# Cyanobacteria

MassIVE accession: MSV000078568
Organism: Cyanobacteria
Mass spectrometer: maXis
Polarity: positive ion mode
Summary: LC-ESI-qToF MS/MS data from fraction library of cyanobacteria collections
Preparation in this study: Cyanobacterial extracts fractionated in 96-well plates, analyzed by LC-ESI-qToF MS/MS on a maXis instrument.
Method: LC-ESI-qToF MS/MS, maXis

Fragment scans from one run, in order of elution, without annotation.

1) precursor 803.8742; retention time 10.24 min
189.016 | 32
226.947 | 30
289.862 | 23
301.140 | 102
338.197 | 19
362.919 | 20
397.238 | 19
410.456 | 26
413.264 | 1000
414.268 | 211
415.271 | 32
454.281 | 20
498.903 | 19
637.302 | 32

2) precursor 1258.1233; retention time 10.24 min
226.951 | 54
245.043 | 55
559.278 | 58
619.285 | 172
620.294 | 76
621.306 | 1000
622.308 | 735
623.311 | 67
637.298 | 607
638.302 | 218
640.316 | 70
643.284 | 644
644.289 | 284
651.248 | 62

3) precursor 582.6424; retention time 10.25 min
158.959 | 614
175.156 | 505
243.184 | 515
243.948 | 455
247.160 | 554
282.312 | 515
308.893 | 505
449.352 | 495
453.326 | 604
561.284 | 663
579.290 | 782
579.347 | 733
580.296 | 1000
580.434 | 653

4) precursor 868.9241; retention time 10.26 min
224.167 | 60
226.948 | 37
246.105 | 36
378.189 | 33
395.242 | 45
480.542 | 38
491.292 | 67
578.402 | 42
602.372 | 72
603.378 | 76
618.371 | 1000
619.374 | 294
620.377 | 119
643.286 | 36

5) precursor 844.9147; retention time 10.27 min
210.146 | 251
224.163 | 291
349.195 | 304
388.248 | 248
413.262 | 357
463.266 | 1000
464.265 | 362
508.578 | 253
576.348 | 776
577.351 | 259
618.368 | 904
619.371 | 507
644.298 | 211
703.452 | 408

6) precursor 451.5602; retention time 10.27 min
160.002 | 280
167.173 | 273
209.137 | 303
245.084 | 311
253.206 | 394
323.221 | 303
329.237 | 280
366.338 | 280
372.412 | 455
406.187 | 296
413.264 | 1000
413.340 | 803
414.342 | 326
448.345 | 667

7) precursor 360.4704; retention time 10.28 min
158.961 | 310
168.987 | 155
185.884 | 155
226.950 | 1000
263.136 | 326
289.216 | 234
357.264 | 176
358.297 | 188
358.362 | 163

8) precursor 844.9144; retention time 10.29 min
210.148 | 141
226.949 | 328
349.198 | 228
355.255 | 173
463.266 | 410
464.268 | 267
508.554 | 139
547.333 | 224
576.349 | 253
590.369 | 245
618.379 | 1000
619.377 | 151
703.451 | 455
704.452 | 176

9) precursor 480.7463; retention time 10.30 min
170.007 | 358
180.009 | 292
212.002 | 358
256.295 | 307
331.060 | 285
364.323 | 1000
365.316 | 387
366.374 | 321
389.803 | 380
434.762 | 343
438.804 | 394
441.965 | 321
462.409 | 365
478.535 | 584

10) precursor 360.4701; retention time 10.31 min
158.963 | 731
171.117 | 277
185.095 | 298
226.949 | 1000
292.153 | 305
358.300 | 248
358.337 | 305

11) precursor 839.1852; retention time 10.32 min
224.163 | 335
226.950 | 619
246.146 | 160
355.252 | 122
362.935 | 274
430.914 | 196
463.265 | 432
496.387 | 124
566.885 | 162
590.371 | 242
618.368 | 1000
634.898 | 183
702.865 | 217
770.860 | 156

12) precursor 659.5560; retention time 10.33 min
315.052 | 269
491.714 | 264
521.265 | 359
538.226 | 255
539.244 | 283
566.710 | 278
583.255 | 274
599.256 | 1000
600.267 | 429
627.263 | 259
641.273 | 292
642.265 | 481
643.291 | 274
657.331 | 297

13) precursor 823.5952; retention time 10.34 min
224.161 | 268
487.257 | 213
550.373 | 172
560.269 | 248
575.263 | 324
673.300 | 326
674.297 | 227
675.305 | 150
731.206 | 1000
732.208 | 320
759.211 | 186
804.569 | 186
805.252 | 426
821.595 | 184

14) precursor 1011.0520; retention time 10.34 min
346.962 | 26
450.978 | 26
541.267 | 25
602.388 | 25
643.288 | 30
644.290 | 26
659.290 | 30
673.297 | 1000
674.299 | 410
674.404 | 29
675.303 | 163
676.287 | 29
741.290 | 81
742.294 | 43

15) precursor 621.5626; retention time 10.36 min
239.086 | 275
459.214 | 209
460.224 | 140
461.226 | 230
487.251 | 155
505.215 | 183
505.247 | 159
533.257 | 142
559.267 | 275
561.286 | 1000
562.289 | 744
593.269 | 288
619.292 | 260
619.428 | 286

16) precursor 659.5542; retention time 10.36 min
226.945 | 411
362.928 | 437
483.214 | 397
517.227 | 589
537.223 | 589
539.209 | 709
599.259 | 417
600.267 | 1000
609.244 | 437
619.284 | 570
627.257 | 775
628.253 | 483
641.265 | 676
642.276 | 847

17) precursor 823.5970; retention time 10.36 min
224.159 | 655
559.271 | 532
561.288 | 462
575.260 | 491
651.320 | 591
659.283 | 433
673.301 | 643
674.306 | 538
731.212 | 1000
732.207 | 836
759.212 | 409
760.209 | 386
805.248 | 754
821.593 | 480

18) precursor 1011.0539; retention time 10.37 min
206.161 | 51
226.952 | 96
288.827 | 48
327.932 | 50
481.536 | 55
501.265 | 47
544.522 | 48
571.101 | 50
603.375 | 50
673.301 | 1000
674.303 | 534
675.302 | 194
676.305 | 65
742.401 | 63

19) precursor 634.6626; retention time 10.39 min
463.210 | 124
473.232 | 86
477.226 | 223
478.233 | 115
559.269 | 540
560.272 | 216
561.283 | 117
563.260 | 95
564.273 | 144
578.289 | 1000
579.290 | 295
587.265 | 220
619.293 | 277
620.290 | 115

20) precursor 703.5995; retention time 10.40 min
158.961 | 396
226.950 | 976
362.926 | 473
430.914 | 1000
543.275 | 517
544.271 | 359
566.883 | 517
588.265 | 460
593.305 | 315
598.254 | 537
601.268 | 449
602.273 | 302
615.292 | 651
616.295 | 513

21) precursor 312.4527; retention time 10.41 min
111.114 | 1000
146.111 | 774
218.053 | 793
244.894 | 736
310.250 | 660

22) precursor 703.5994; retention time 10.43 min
226.949 | 263
430.914 | 493
515.237 | 174
543.267 | 378
587.261 | 479
588.266 | 162
593.311 | 321
598.252 | 515
599.254 | 171
614.245 | 131
615.293 | 1000
616.296 | 713
617.299 | 227
701.396 | 132

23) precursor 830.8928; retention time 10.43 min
245.187 | 108
268.149 | 199
362.920 | 228
381.235 | 120
451.278 | 102
494.379 | 114
522.597 | 176
522.721 | 108
558.848 | 112
566.412 | 110
604.354 | 1000
605.356 | 322
699.209 | 125
829.379 | 149

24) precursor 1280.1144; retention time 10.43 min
226.952 | 67
386.853 | 67
465.086 | 69
498.908 | 70
643.292 | 281
644.283 | 72
659.190 | 69
659.281 | 1000
660.278 | 596
669.442 | 69
673.289 | 74
703.312 | 124
703.371 | 83
801.787 | 75

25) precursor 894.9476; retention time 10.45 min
224.161 | 79
226.950 | 55
246.106 | 89
246.143 | 74
264.123 | 86
377.203 | 56
378.185 | 67
395.251 | 63
396.250 | 59
490.274 | 66
494.587 | 50
618.372 | 1000
619.373 | 446
620.378 | 84

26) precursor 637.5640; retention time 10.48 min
460.223 | 33
461.230 | 34
559.270 | 129
560.272 | 41
561.284 | 163
562.290 | 77
563.299 | 74
564.302 | 21
587.261 | 35
588.271 | 25
607.293 | 19
619.292 | 64
620.296 | 31
635.323 | 1000

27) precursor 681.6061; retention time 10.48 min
493.253 | 800
502.241 | 447
565.281 | 468
574.247 | 389
575.259 | 705
579.293 | 832
580.304 | 353
594.311 | 1000
595.318 | 568
602.245 | 505
636.300 | 374
678.440 | 500
678.480 | 463
679.335 | 579

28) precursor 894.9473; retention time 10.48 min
158.959 | 73
224.163 | 57
226.947 | 63
246.106 | 90
264.157 | 55
310.668 | 48
377.203 | 52
600.365 | 53
618.373 | 1000
619.375 | 345
620.379 | 96
637.246 | 53
657.303 | 68
892.615 | 52

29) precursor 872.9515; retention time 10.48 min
158.964 | 384
224.163 | 630
226.947 | 626
355.256 | 393
465.219 | 320
491.294 | 977
493.296 | 288
602.369 | 571
604.377 | 621
618.369 | 1000
619.381 | 630
620.393 | 384
732.477 | 301
870.592 | 598

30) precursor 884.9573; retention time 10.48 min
158.963 | 344
200.952 | 384
224.164 | 384
377.217 | 366
448.339 | 366
465.216 | 393
491.295 | 420
616.389 | 1000
617.400 | 781
632.381 | 571
633.389 | 491
634.401 | 322
659.282 | 322
883.433 | 335

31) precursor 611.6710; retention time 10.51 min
171.123 | 683
200.957 | 634
203.145 | 622
225.168 | 756
270.993 | 634
282.311 | 841
301.717 | 951
308.890 | 1000
321.872 | 573
331.228 | 683
357.205 | 622
472.899 | 988
578.296 | 585
608.295 | 585

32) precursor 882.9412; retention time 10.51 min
260.123 | 84
282.170 | 88
392.198 | 125
395.252 | 103
491.297 | 124
502.288 | 79
503.308 | 77
616.393 | 139
617.394 | 110
618.396 | 123
632.389 | 1000
633.393 | 358
634.391 | 134
731.475 | 80

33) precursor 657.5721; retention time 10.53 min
478.290 | 329
493.223 | 318
494.562 | 352
537.216 | 717
539.234 | 405
550.294 | 457
551.294 | 381
567.282 | 393
571.250 | 329
599.264 | 595
600.265 | 503
627.251 | 491
654.300 | 1000
655.300 | 364

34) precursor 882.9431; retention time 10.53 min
224.018 | 78
226.950 | 115
260.126 | 82
264.156 | 110
392.200 | 122
393.209 | 93
395.266 | 98
491.292 | 120
519.308 | 111
599.270 | 102
616.394 | 170
632.385 | 1000
633.392 | 514
689.297 | 114

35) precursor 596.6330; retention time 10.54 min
80.880 | 140
114.054 | 130
165.127 | 134
185.126 | 186
224.162 | 1000
225.165 | 307
226.951 | 134
233.187 | 130
362.928 | 332
386.049 | 146
388.861 | 134
483.179 | 413
484.192 | 155
557.002 | 140

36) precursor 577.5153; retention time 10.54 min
406.219 | 130
420.227 | 139
421.235 | 277
422.248 | 91
476.216 | 238
477.218 | 87
488.216 | 99
503.245 | 1000
504.245 | 526
505.252 | 82
521.250 | 83
549.286 | 819
550.288 | 388
551.293 | 106

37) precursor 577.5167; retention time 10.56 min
420.324 | 197
421.331 | 334
461.305 | 186
476.323 | 264
477.333 | 135
488.334 | 135
489.337 | 123
503.354 | 820
504.360 | 510
505.367 | 109
521.366 | 123
549.405 | 1000
550.410 | 469
551.410 | 143

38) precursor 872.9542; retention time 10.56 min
224.215 | 311
227.001 | 463
355.339 | 426
356.337 | 372
377.311 | 404
491.401 | 1000
492.411 | 428
602.510 | 468
604.515 | 569
618.531 | 601
619.538 | 434
620.525 | 279
731.641 | 455
732.648 | 317

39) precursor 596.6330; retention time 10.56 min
158.999 | 847
210.193 | 824
211.195 | 427
214.199 | 374
224.213 | 1000
225.214 | 481
226.998 | 672
252.921 | 550
319.214 | 374
498.309 | 893
571.106 | 389
571.357 | 603
584.368 | 504
594.407 | 672

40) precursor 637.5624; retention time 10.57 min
431.105 | 100
459.413 | 109
473.442 | 144
503.464 | 125
549.528 | 97
559.519 | 1000
560.520 | 444
561.529 | 182
578.541 | 97
587.524 | 173
588.526 | 252
619.565 | 262
620.570 | 92
635.601 | 341

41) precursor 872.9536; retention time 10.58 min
142.182 | 258
210.238 | 296
224.262 | 298
377.392 | 346
491.514 | 1000
492.517 | 765
604.650 | 553
618.667 | 573
619.664 | 227
620.673 | 273
731.802 | 370
732.806 | 320
733.815 | 263
870.973 | 232

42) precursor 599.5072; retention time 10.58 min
159.035 | 174
184.964 | 174
208.210 | 174
210.240 | 1000
211.242 | 253
224.259 | 279
227.052 | 309
295.072 | 200
345.362 | 226
346.028 | 181
388.417 | 264
498.414 | 234
575.602 | 200
596.137 | 215

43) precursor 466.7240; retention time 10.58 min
185.070 | 783
217.029 | 800
219.145 | 683
250.898 | 783
316.789 | 834
332.059 | 600
354.281 | 634
397.194 | 600
407.256 | 800
420.888 | 717
424.919 | 734
448.250 | 1000
458.029 | 617
464.873 | 934

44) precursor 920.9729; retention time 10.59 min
224.262 | 1000
227.053 | 571
334.379 | 506
355.417 | 512
364.326 | 542
431.108 | 345
477.470 | 411
494.790 | 494
539.536 | 661
618.648 | 589
619.648 | 542
666.699 | 720
687.614 | 488
780.830 | 375

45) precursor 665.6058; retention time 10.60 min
465.332 | 101
473.335 | 106
503.353 | 116
549.404 | 271
559.393 | 1000
560.396 | 438
561.403 | 140
577.407 | 100
587.393 | 209
588.396 | 147
593.409 | 261
594.406 | 115
633.447 | 212
634.448 | 162

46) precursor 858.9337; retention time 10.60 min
224.214 | 623
227.003 | 187
246.200 | 153
350.270 | 178
392.282 | 155
395.353 | 172
429.456 | 273
463.366 | 1000
464.366 | 352
590.497 | 436
632.529 | 367
633.523 | 155
635.520 | 151
703.606 | 480

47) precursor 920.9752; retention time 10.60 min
261.195 | 582
377.316 | 563
494.678 | 886
495.680 | 570
518.461 | 418
539.412 | 1000
540.417 | 576
608.468 | 646
618.509 | 798
619.506 | 494
666.543 | 608
779.658 | 456
917.826 | 500
918.849 | 538

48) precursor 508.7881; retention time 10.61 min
150.128 | 940
169.120 | 820
230.091 | 839
249.986 | 780
306.960 | 979
309.038 | 1000
379.879 | 839
428.961 | 820
430.454 | 820
432.471 | 839
438.280 | 880
450.678 | 900
482.487 | 800
505.523 | 860

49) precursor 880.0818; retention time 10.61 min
227.001 | 132
360.968 | 95
395.340 | 96
451.452 | 1000
452.457 | 399
453.462 | 270
453.504 | 93
469.470 | 127
494.678 | 116
519.412 | 101
618.518 | 146
632.524 | 323
633.528 | 143
687.465 | 117

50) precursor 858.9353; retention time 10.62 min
224.161 | 623
226.952 | 290
349.192 | 414
364.165 | 273
377.234 | 170
388.844 | 175
463.265 | 1000
464.267 | 209
519.307 | 290
590.360 | 462
632.385 | 480
633.391 | 331
703.453 | 689
704.449 | 214

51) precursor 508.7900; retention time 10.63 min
135.054 | 488
210.115 | 610
226.950 | 488
252.877 | 500
256.301 | 927
256.839 | 573
306.901 | 890
314.884 | 549
364.321 | 549
372.172 | 1000
465.372 | 537
471.375 | 793
506.313 | 561
507.195 | 659

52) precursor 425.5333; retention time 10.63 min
91.052 | 828
128.062 | 879
145.098 | 931
155.086 | 828
163.116 | 776
169.101 | 879
201.181 | 965
229.154 | 776
238.169 | 879
330.178 | 862
353.091 | 897
366.344 | 1000
367.342 | 845
376.873 | 793

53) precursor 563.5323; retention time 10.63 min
433.200 | 343
435.254 | 724
436.253 | 287
447.220 | 639
448.222 | 295
461.233 | 450
462.237 | 430
507.275 | 318
517.256 | 289
535.271 | 862
535.298 | 1000
536.273 | 396
536.306 | 590
561.286 | 366

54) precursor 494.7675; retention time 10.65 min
114.090 | 191
226.952 | 1000
242.284 | 355
243.284 | 251
265.178 | 203
270.311 | 530
388.185 | 259
404.135 | 195
434.257 | 191
452.357 | 279
460.303 | 199
469.364 | 203
492.202 | 183
492.555 | 347

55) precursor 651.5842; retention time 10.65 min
520.746 | 167
531.236 | 147
559.269 | 1000
560.274 | 331
561.281 | 131
566.279 | 151
575.265 | 131
578.286 | 228
579.286 | 172
585.279 | 197
587.267 | 171
588.269 | 139
633.306 | 251
644.788 | 237

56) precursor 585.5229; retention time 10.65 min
156.137 | 450
183.114 | 430
200.181 | 430
211.146 | 450
216.922 | 480
226.948 | 440
237.136 | 430
311.199 | 420
315.139 | 590
451.027 | 540
570.361 | 440
582.394 | 860
582.906 | 1000
583.417 | 530

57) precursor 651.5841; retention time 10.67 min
520.750 | 287
534.254 | 324
534.762 | 515
559.269 | 1000
560.269 | 439
564.269 | 255
570.779 | 351
578.288 | 729
579.292 | 401
585.281 | 352
633.306 | 434
644.292 | 739
644.794 | 325
645.290 | 285

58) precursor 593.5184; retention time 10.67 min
420.226 | 91
421.235 | 73
449.269 | 68
452.222 | 70
460.230 | 59
468.384 | 107
488.216 | 70
503.245 | 1000
504.247 | 317
505.252 | 65
521.247 | 63
549.285 | 494
550.290 | 119
565.280 | 138

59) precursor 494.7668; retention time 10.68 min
158.960 | 250
219.136 | 268
219.885 | 213
226.950 | 1000
239.957 | 187
242.285 | 176
278.094 | 184
318.786 | 180
362.925 | 239
427.372 | 184
453.722 | 199
474.009 | 176
492.395 | 243
492.541 | 228

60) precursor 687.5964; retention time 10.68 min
509.197 | 579
541.225 | 1000
607.209 | 485
616.253 | 503
617.259 | 456
642.281 | 333
643.288 | 550
644.306 | 357
656.302 | 637
657.308 | 573
658.307 | 322
659.315 | 374
667.222 | 444
685.241 | 520

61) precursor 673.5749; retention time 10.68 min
226.947 | 672
362.920 | 504
390.259 | 857
500.215 | 639
509.199 | 471
527.200 | 588
537.227 | 849
540.226 | 706
542.222 | 529
561.291 | 571
599.265 | 1000
642.281 | 504
643.287 | 975
644.284 | 496

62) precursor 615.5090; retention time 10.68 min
101.023 | 400
232.237 | 352
320.858 | 352
457.243 | 331
537.226 | 345
582.391 | 365
582.897 | 386
611.434 | 324
611.925 | 855
611.943 | 800
612.423 | 1000
612.920 | 476
613.350 | 855
613.412 | 455

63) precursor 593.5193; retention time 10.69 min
184.930 | 85
420.323 | 62
421.323 | 166
452.319 | 57
456.944 | 59
488.323 | 59
503.354 | 1000
504.357 | 422
505.349 | 76
521.409 | 99
549.406 | 442
550.409 | 185
565.403 | 73
566.410 | 62

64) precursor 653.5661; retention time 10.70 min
559.392 | 227
560.395 | 89
570.900 | 90
571.399 | 53
571.904 | 57
587.395 | 81
588.403 | 51
615.394 | 52
633.447 | 114
634.448 | 75
644.432 | 90
644.932 | 82
645.437 | 62
651.461 | 1000

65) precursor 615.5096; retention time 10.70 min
149.174 | 262
343.198 | 221
357.230 | 251
385.359 | 226
507.445 | 251
548.952 | 236
583.530 | 236
612.066 | 877
612.516 | 236
612.556 | 1000
613.055 | 615
613.429 | 277
613.473 | 508
613.598 | 292

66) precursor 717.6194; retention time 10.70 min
227.002 | 306
228.004 | 379
515.353 | 315
543.384 | 320
585.417 | 333
587.393 | 1000
588.404 | 425
593.453 | 338
598.389 | 712
615.434 | 849
616.434 | 667
643.422 | 438
644.439 | 438
671.441 | 342

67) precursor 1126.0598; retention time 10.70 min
158.995 | 249
227.001 | 249
416.956 | 104
431.007 | 141
562.416 | 256
563.424 | 1000
564.426 | 271
565.430 | 220
622.477 | 115
652.476 | 104
665.483 | 163
687.463 | 348
688.472 | 123
1081.017 | 130

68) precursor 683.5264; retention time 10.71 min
509.306 | 391
510.311 | 155
527.324 | 512
528.326 | 161
541.333 | 137
542.347 | 396
593.412 | 310
599.394 | 218
611.396 | 147
641.413 | 243
642.422 | 1000
643.429 | 757
644.433 | 186
681.479 | 486

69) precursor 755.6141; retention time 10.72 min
227.050 | 177
244.047 | 131
292.313 | 118
431.097 | 105
543.475 | 104
585.536 | 102
642.565 | 169
643.573 | 354
644.580 | 120
686.441 | 86
687.622 | 1000
688.623 | 470
689.623 | 203
711.690 | 164

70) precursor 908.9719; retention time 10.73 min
227.050 | 386
260.237 | 155
278.256 | 131
363.085 | 90
377.412 | 94
392.377 | 150
431.105 | 126
519.530 | 132
604.629 | 97
617.664 | 122
632.669 | 1000
633.670 | 361
635.165 | 93
703.191 | 109

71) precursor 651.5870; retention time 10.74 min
227.053 | 124
503.466 | 143
515.464 | 127
559.517 | 1000
560.519 | 317
561.520 | 102
578.545 | 114
579.548 | 131
587.526 | 289
619.556 | 203
633.589 | 331
634.586 | 155
635.602 | 102
649.632 | 123

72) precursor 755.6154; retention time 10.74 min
227.068 | 80
466.727 | 80
527.437 | 103
542.468 | 85
557.098 | 71
642.563 | 167
643.567 | 188
644.579 | 78
687.620 | 1000
688.618 | 340
689.621 | 100
709.606 | 89
711.698 | 62
753.740 | 65

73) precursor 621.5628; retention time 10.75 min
227.048 | 163
239.192 | 220
367.355 | 161
416.000 | 158
460.435 | 200
487.463 | 186
549.660 | 180
559.517 | 192
561.534 | 1000
561.590 | 192
562.537 | 335
577.531 | 189
578.534 | 200
619.550 | 158

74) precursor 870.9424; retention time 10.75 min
227.049 | 194
246.214 | 94
362.362 | 84
363.086 | 90
431.106 | 76
487.500 | 102
506.519 | 92
567.148 | 100
602.643 | 629
603.648 | 224
618.647 | 1000
619.646 | 513
620.651 | 83
868.942 | 99

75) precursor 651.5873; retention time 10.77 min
227.053 | 107
473.427 | 100
485.441 | 121
503.459 | 163
559.517 | 1000
560.519 | 454
561.528 | 182
585.535 | 111
587.527 | 276
588.525 | 119
621.581 | 88
633.583 | 618
634.587 | 274
649.745 | 110

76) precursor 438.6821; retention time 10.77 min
176.165 | 927
186.993 | 836
214.129 | 800
232.946 | 709
252.735 | 963
258.258 | 655
279.293 | 691
318.277 | 727
329.408 | 1000
346.934 | 727
371.318 | 818
372.327 | 527
390.340 | 655
436.530 | 491

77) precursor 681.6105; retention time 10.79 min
480.462 | 48
503.466 | 317
504.471 | 90
549.529 | 366
550.531 | 93
575.519 | 81
576.524 | 51
593.538 | 1000
594.544 | 336
595.545 | 120
607.557 | 77
621.579 | 57
635.567 | 144
636.568 | 88

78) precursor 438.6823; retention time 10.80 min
223.199 | 544
239.892 | 533
259.314 | 400
315.292 | 544
356.948 | 489
371.322 | 1000

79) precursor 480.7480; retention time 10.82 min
147.110 | 295
208.996 | 333
227.004 | 326
239.198 | 295
251.207 | 682
335.722 | 341
343.209 | 364
343.249 | 295
364.401 | 310
365.405 | 302
401.689 | 473
441.392 | 1000
446.419 | 302
478.172 | 434

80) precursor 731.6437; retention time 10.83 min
158.996 | 892
227.000 | 602
252.930 | 480
320.936 | 548
431.007 | 1000
567.012 | 487
571.358 | 602
572.355 | 615
592.952 | 439
642.412 | 385
686.451 | 717
687.464 | 405
728.666 | 500
729.635 | 419

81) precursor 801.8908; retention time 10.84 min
158.997 | 46
227.000 | 95
292.253 | 34
363.006 | 37
419.377 | 76
420.327 | 521
421.331 | 152
422.325 | 29
431.003 | 51
547.454 | 1000
548.457 | 309
549.461 | 55
550.465 | 31
602.509 | 31

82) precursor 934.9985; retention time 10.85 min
226.998 | 1000
355.337 | 376
431.002 | 304
510.503 | 284
522.711 | 540
539.415 | 440
541.426 | 420
547.452 | 448
548.451 | 268
632.526 | 436
666.550 | 348
667.552 | 308
779.654 | 288
801.738 | 352

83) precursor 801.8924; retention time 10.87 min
178.085 | 23
226.996 | 17
292.253 | 74
363.009 | 22
402.314 | 32
419.378 | 142
420.326 | 585
420.379 | 36
421.332 | 115
422.330 | 44
423.330 | 18
547.455 | 1000
548.458 | 421
549.462 | 85

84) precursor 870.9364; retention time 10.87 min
227.000 | 299
375.287 | 130
420.329 | 136
489.382 | 257
547.456 | 626
548.460 | 237
602.505 | 282
616.514 | 150
618.502 | 1000
619.510 | 271
620.485 | 141
801.730 | 378
802.738 | 304
803.748 | 157

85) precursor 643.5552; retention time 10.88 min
193.121 | 81
226.263 | 78
226.999 | 133
283.342 | 85
362.105 | 81
389.266 | 94
419.368 | 88
450.285 | 111
477.322 | 128
519.343 | 91
640.490 | 113
640.584 | 1000
641.083 | 560
641.585 | 598

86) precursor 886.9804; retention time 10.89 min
224.165 | 236
226.951 | 188
355.257 | 154
377.230 | 191
466.536 | 293
491.299 | 1000
492.297 | 261
493.319 | 144
604.388 | 145
618.395 | 391
619.404 | 169
632.390 | 161
731.477 | 316
884.601 | 274

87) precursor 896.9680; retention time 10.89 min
158.964 | 63
193.981 | 54
226.949 | 118
247.121 | 55
378.188 | 124
395.234 | 73
490.279 | 61
498.893 | 77
505.301 | 64
505.337 | 63
618.373 | 1000
619.374 | 340
620.381 | 121
632.374 | 57

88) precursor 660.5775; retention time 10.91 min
520.749 | 279
521.255 | 381
527.756 | 277
570.770 | 522
571.275 | 912
571.787 | 396
576.267 | 241
614.286 | 266
651.297 | 628
651.800 | 1000
652.296 | 268
652.814 | 257
657.304 | 333
657.375 | 239

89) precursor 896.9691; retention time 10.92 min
210.146 | 47
216.924 | 53
226.949 | 84
246.108 | 57
264.121 | 64
378.175 | 52
378.205 | 60
505.318 | 55
615.452 | 52
618.373 | 1000
619.375 | 292
620.375 | 159
621.384 | 50
673.292 | 51

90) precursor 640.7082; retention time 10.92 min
388.248 | 447
506.324 | 405
510.265 | 447
559.271 | 606
560.280 | 853
562.277 | 395
578.281 | 384
591.259 | 426
619.288 | 395
621.300 | 600
637.300 | 621
638.307 | 1000
638.364 | 374
638.488 | 353

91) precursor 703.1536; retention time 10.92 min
158.963 | 73
226.951 | 109
430.917 | 156
509.198 | 81
541.222 | 76
556.244 | 87
557.246 | 48
566.891 | 56
599.261 | 51
656.297 | 149
657.304 | 190
658.309 | 80
701.331 | 1000
701.449 | 52
